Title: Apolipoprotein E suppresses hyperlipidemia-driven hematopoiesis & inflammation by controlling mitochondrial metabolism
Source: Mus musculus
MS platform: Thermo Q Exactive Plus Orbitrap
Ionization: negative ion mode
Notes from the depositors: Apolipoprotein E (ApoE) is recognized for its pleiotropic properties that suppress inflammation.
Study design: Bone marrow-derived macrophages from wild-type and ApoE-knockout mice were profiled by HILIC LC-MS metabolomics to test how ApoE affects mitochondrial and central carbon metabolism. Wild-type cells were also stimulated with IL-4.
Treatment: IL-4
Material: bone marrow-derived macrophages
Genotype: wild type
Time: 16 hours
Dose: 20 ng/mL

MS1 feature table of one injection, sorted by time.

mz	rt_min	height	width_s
284.082	2.96	1.2e5	18
377.201	2.96	1.0e5	10
259.119	2.98	1.2e6	13
462.069	2.98	1.1e6	10
225.062	2.98	8.6e5	15
373.097	2.98	5.6e5	10
653.305	2.98	5.5e5	15
795.524	2.98	5.1e5	10
307.159	2.98	4.6e5	8
793.509	2.98	3.7e5	10
249.150	2.98	3.6e5	10
287.096	2.98	3.4e5	12
329.192	2.98	3.3e5	13
149.010	2.98	2.7e5	15
797.539	2.98	2.6e5	8
596.336	2.98	2.1e5	10
323.260	2.98	1.8e5	17
791.493	2.98	1.8e5	8
443.249	2.98	1.5e5	5
340.108	2.98	1.4e5	12
290.997	2.98	1.2e5	7
628.327	2.98	9.8e4	10
639.289	2.98	8.9e4	10
273.128	3.01	1.1e6	10
237.117	3.01	7.3e5	12
230.997	3.01	6.8e5	8
194.906	3.01	6.1e5	10
343.083	3.01	5.7e5	10
349.170	3.01	5.0e5	12
773.540	3.01	4.6e5	8
270.066	3.01	3.7e5	10
771.525	3.01	3.4e5	7
242.176	3.01	2.8e5	8
196.864	3.01	2.4e5	12
467.306	3.01	2.2e5	7
264.161	3.01	2.2e5	7
397.227	3.01	2.1e5	13
205.160	3.01	1.5e5	37
226.018	3.01	1.4e5	7
494.334	3.01	1.2e5	7
